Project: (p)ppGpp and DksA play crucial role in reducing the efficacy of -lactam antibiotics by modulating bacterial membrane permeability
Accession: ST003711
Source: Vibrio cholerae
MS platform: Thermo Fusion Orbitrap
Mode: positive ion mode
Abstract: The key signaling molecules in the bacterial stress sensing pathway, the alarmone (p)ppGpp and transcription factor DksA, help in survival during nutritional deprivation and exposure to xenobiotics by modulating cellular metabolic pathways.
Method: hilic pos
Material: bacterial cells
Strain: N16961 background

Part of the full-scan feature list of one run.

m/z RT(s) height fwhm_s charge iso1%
437.193 149 9.6e3 25 - -
334.303 149 9.6e3 28 - -
499.338 149 8.3e3 14 - -
280.162 149 6.8e3 74 - -
181.083 149 6.8e3 16 - -
205.086 149 6.5e3 23 - -
526.431 149 6.3e3 16 - -
189.052 149 6.0e3 9 - -
759.222 149 6.0e3 21 - -
331.125 151 4.5e4 12 - -
170.092 151 4.5e4 19 - -
360.363 151 3.4e4 9 1 26
458.905 151 3.3e4 16 - -
398.797 151 2.7e4 17 - -
160.031 151 2.4e4 19 - -
214.253 151 2.3e4 7 - -
444.929 151 2.1e4 16 - -
322.867 151 2.0e4 17 - -
348.091 151 1.8e4 26 - -
530.688 151 1.4e4 17 - -
384.820 151 1.2e4 16 - -
534.291 151 1.2e4 161 - -
608.768 151 1.1e4 14 - -
462.900 151 1.0e4 10 - -
572.437 151 9.0e3 41 - -
368.242 151 8.4e3 85 - -
296.070 151 8.2e3 10 - -
616.463 151 7.2e3 37 - -
446.926 151 6.4e3 9 - -
227.223 151 6.2e3 26 - -
332.218 153 6.8e4 25 1 16
196.984 153 6.7e4 17 - -
340.991 153 5.4e4 17 - -
166.951 153 3.1e4 10 - -
674.967 153 2.9e4 17 1 25
460.903 153 2.9e4 14 - -
442.931 153 2.8e4 16 - -
320.989 153 2.7e4 19 - -
380.825 153 2.7e4 17 - -
396.799 153 2.5e4 17 - -
110.035 153 1.8e4 21 - -
324.864 153 1.7e4 17 - -
400.794 153 1.4e4 16 - -
506.828 153 1.4e4 19 - -
592.794 153 1.3e4 14 - -
514.986 153 1.3e4 14 - -
564.787 153 1.2e4 17 - -
251.205 153 1.0e4 177 - -
452.880 153 9.3e3 17 - -
250.913 153 8.7e3 12 - -
511.194 153 8.6e3 26 - -
685.204 153 6.5e3 30 - -
250.130 153 6.5e3 16 - -
660.489 153 6.3e3 19 - -
102.034 153 6.0e3 14 - -
286.890 153 5.9e3 10 - -
454.171 155 6.4e4 48 1 14
136.621 155 2.6e4 9 - -
137.473 155 2.6e4 9 - -
250.105 155 2.4e4 18 - -
642.866 155 2.4e4 14 - -
165.051 155 2.0e4 51 - -
137.061 155 1.7e4 19 - -
640.869 155 1.6e4 17 - -
658.993 155 1.4e4 14 - -
551.250 155 1.4e4 17 - -
601.035 155 1.3e4 14 - -
475.954 155 1.2e4 25 - -
227.103 155 1.1e4 12 - -
378.947 155 1.1e4 19 - -
578.763 155 1.1e4 17 - -
175.031 155 1.1e4 14 - -
305.015 155 1.1e4 12 - -
626.892 155 1.0e4 10 - -
158.096 155 1.0e4 347 - -
500.104 155 1.0e4 16 - -
327.094 155 9.4e3 10 - -
508.825 155 9.3e3 17 - -
177.997 155 9.0e3 12 - -
436.254 155 8.8e3 184 - -
839.289 155 8.2e3 26 - -
236.915 155 8.2e3 33 - -
153.127 155 7.6e3 18 - -
402.022 155 7.5e3 23 - -
300.202 155 6.6e3 46 - -
309.247 155 6.3e3 49 - -
566.936 155 6.3e3 16 - -
114.066 156 5.3e4 18 - -
430.898 156 4.2e4 21 - -
432.895 156 4.0e4 21 - -
152.057 156 3.9e4 26 - -
214.956 156 2.8e4 16 - -
394.921 156 2.2e4 19 - -
504.830 156 1.3e4 17 - -
137.029 156 1.3e4 14 - -
215.125 156 1.0e4 62 - -
532.685 156 1.0e4 14 - -
528.411 156 9.2e3 79 - -
366.849 156 9.1e3 17 - -
203.223 156 8.1e3 25 - -
